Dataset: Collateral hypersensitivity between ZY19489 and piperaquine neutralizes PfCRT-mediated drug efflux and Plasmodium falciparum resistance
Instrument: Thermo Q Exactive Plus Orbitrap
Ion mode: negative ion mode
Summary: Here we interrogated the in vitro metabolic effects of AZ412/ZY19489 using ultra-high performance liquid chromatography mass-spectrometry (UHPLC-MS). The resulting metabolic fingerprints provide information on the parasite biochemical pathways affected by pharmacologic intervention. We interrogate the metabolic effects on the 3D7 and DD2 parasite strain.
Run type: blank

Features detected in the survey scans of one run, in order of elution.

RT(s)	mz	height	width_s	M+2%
1208	386.212	6.5e4	7	-
1208	492.382	6.0e4	5	-
1208	408.260	5.8e4	4	-
1208	410.276	5.7e4	7	-
1208	390.249	2.3e5	5	-
1208	403.238	2.2e5	11	37
1208	346.242	9.6e4	4	-
1208	255.197	8.8e4	14	-
1208	373.245	5.7e4	6	-
1209	347.235	4.0e5	6	-
1209	413.267	1.7e5	19	-
1209	304.170	1.5e5	5	-
1209	567.440	1.5e5	3	-
1209	654.545	1.3e5	5	-
1209	389.253	1.0e5	3	-
1209	333.233	9.6e4	16	-
1209	383.171	8.4e4	3	-
1209	415.300	7.4e4	3	-
1210	371.248	1.9e5	14	-
1210	314.271	1.8e5	13	-
1210	338.291	1.7e5	16	-
1210	616.546	1.6e5	7	-
1210	258.198	1.4e5	5	-
1210	376.251	1.2e5	25	-
1210	351.207	1.1e5	6	-
1210	484.450	1.1e5	5	-
1210	375.251	9.3e4	8	-
1210	644.962	8.9e4	3	-
1210	425.259	8.7e4	9	-
1210	420.325	8.4e4	13	-
1210	331.233	7.7e4	9	-
1210	362.231	7.5e4	3	-
1210	349.287	7.5e4	11	-
1210	513.392	7.4e4	4	-
1210	565.424	7.3e4	3	-
1210	276.198	7.0e4	4	-
1210	471.265	6.5e4	7	-
1210	417.254	5.3e4	6	-
1210	279.209	5.2e5	9	-
1210	455.423	1.4e5	11	-
1210	336.275	1.1e5	15	-
1210	491.314	7.1e4	44	-
1210	436.320	6.7e4	6	-
1211	372.288	3.4e5	6	-
1211	466.375	8.7e4	4	-
1211	491.387	5.8e4	4	-
1211	277.193	5.7e4	3	-
1211	351.303	1.7e5	5	-
1211	295.240	1.6e5	6	-
1211	331.217	1.1e5	4	-
1211	342.266	9.8e4	6	-
1211	344.201	9.1e4	5	-
1211	356.265	8.3e4	20	-
1211	495.382	7.2e4	14	-
1211	372.277	5.6e4	9	-
1211	418.262	5.6e4	10	-
1212	334.217	1.3e5	6	-
1212	332.201	9.4e4	3	-
1212	481.366	9.0e4	15	-
1212	426.299	8.8e4	26	-
1212	327.266	8.8e4	9	-
1212	447.288	8.1e4	58	-
1212	496.413	7.8e4	9	-
1212	440.278	7.7e4	4	-
1212	432.277	7.7e4	5	-
1212	327.219	6.5e4	2	-
1212	455.278	6.3e4	3	-
1212	432.302	6.2e4	5	-
1212	400.283	5.7e4	5	-
1213	320.201	4.7e5	9	35
1213	365.282	4.6e5	12	-
1213	571.167	1.2e5	5	-
1213	495.309	6.5e4	41	-
1213	456.346	5.9e4	10	-
1213	264.198	5.2e5	9	-
1213	288.219	3.7e5	6	-
1213	326.199	3.3e5	6	-
1213	335.235	2.6e5	7	-
1213	403.256	1.8e5	6	-
1213	431.293	1.6e5	9	-
1213	337.228	8.2e4	3	-
1213	511.377	7.5e4	12	-
1213	441.271	7.4e4	4	-
1213	443.270	6.3e4	10	-
1213	398.220	6.3e4	2	-
1214	263.166	2.1e5	6	-
1214	413.198	1.7e5	6	-
1214	368.201	1.3e5	5	-
1214	308.201	8.2e4	4	-
1214	472.413	7.3e4	5	-
1214	347.257	7.2e4	2	-
1214	301.251	6.5e4	3	-
1214	612.571	6.4e4	6	-
1214	426.288	6.1e4	7	-
1214	413.376	6.0e4	3	-
1214	384.296	5.6e4	9	-
1214	422.340	5.5e4	3	-
1214	479.387	3.9e5	7	-
1214	433.347	2.8e5	12	-
1214	334.288	2.1e5	6	-
1214	380.293	1.7e5	6	-
1214	373.236	1.5e5	7	-
1214	265.193	9.5e4	5	-
1214	350.218	8.8e4	5	-
1214	556.471	8.2e4	7	-
1214	261.198	7.5e4	8	-
1214	373.336	5.7e4	2	-
1215	338.271	3.5e5	7	-
1215	279.234	2.0e5	12	-
1215	313.215	2.0e5	9	-
1215	291.161	1.4e5	6	-
1215	399.305	8.3e4	8	-
1215	352.265	7.6e4	3	-
1215	372.232	7.2e4	22	-
1215	383.265	6.6e4	10	-
1215	346.240	5.3e4	4	-
1215	294.209	3.1e5	6	-
1215	473.397	9.0e4	25	-
1215	358.240	8.1e4	5	-
1215	349.222	7.8e4	5	-
1215	386.293	7.4e4	8	-
1215	285.219	7.1e4	4	-
1215	388.234	5.9e4	3	-
1215	454.356	5.5e4	3	-
1215	764.527	5.1e4	4	-
1216	453.299	4.0e5	6	-
1216	465.299	3.8e5	9	-
1216	451.319	2.6e5	38	-
1216	429.371	1.8e5	10	-
1216	294.245	1.1e5	5	-
1216	349.191	1.1e5	6	-
1216	346.217	7.6e4	3	-
1216	441.254	6.6e4	8	-
1216	408.260	6.6e4	3	-
1216	345.196	6.5e4	4	-
1216	482.333	6.5e4	7	-
1216	578.419	6.5e4	3	-
1216	442.294	6.3e4	4	-
1217	464.303	5.8e5	7	17
1217	329.282	2.2e5	14	-
1217	416.265	2.2e5	5	-
1217	378.267	1.4e5	7	-
1217	415.269	9.4e4	2	-
1217	345.277	7.7e4	7	-
1217	466.338	5.6e4	3	-
1217	296.224	4.3e5	13	-
1217	411.324	2.1e5	19	-
1217	508.413	1.2e5	5	-
1217	440.259	9.1e4	7	-
1217	429.254	8.6e4	9	-
1217	313.240	7.5e4	6	-
1217	487.319	6.9e4	13	-
1217	421.249	6.8e4	6	-
1217	286.240	6.1e4	6	-
1217	400.308	6.0e4	8	-
1217	350.283	5.3e4	3	-
1218	465.371	4.8e5	6	-
1218	429.298	4.7e5	17	12
1218	484.377	4.3e5	6	-
1218	405.254	3.4e5	7	-
1218	281.224	3.1e5	6	-
1218	361.251	2.4e5	7	-
1218	460.333	2.2e5	5	-
1218	434.293	1.2e5	6	-
1218	449.082	9.6e4	3	-
1218	343.298	9.1e4	6	-
1218	352.214	8.1e4	5	-
1218	396.325	7.8e4	4	-
1218	424.356	7.6e4	3	-
1218	330.209	7.1e4	14	-
1218	360.277	7.0e4	7	-
1218	497.325	6.9e4	39	-
1218	470.361	6.5e4	6	-
1218	462.329	5.8e4	3	-
1218	412.272	4.0e5	7	-
1218	332.201	2.0e5	5	-
1218	438.360	1.1e5	6	-
1218	330.266	9.4e4	6	-
1218	406.280	9.0e4	31	-
1218	407.251	9.0e4	5	-
1218	434.256	7.3e4	6	-
1218	544.471	6.3e4	7	-
1219	459.204	2.6e5	10	-
1219	377.295	2.5e5	6	-
1219	277.229	1.8e5	5	-
1219	285.208	1.7e5	5	-
1219	390.267	1.4e5	11	-
1219	446.293	1.1e5	7	-
1219	457.285	9.8e4	16	-
1219	475.235	9.7e4	6	-
1219	347.248	6.6e4	6	-
1219	469.402	6.3e4	4	-
1219	451.172	5.9e4	5	-
1219	408.277	4.5e5	8	-
1219	349.251	3.8e5	26	-
1219	386.304	1.7e5	7	-
1219	388.228	1.2e5	8	-
1219	630.562	1.2e5	8	-
1219	359.272	9.4e4	6	-
1219	486.429	7.8e4	4	-
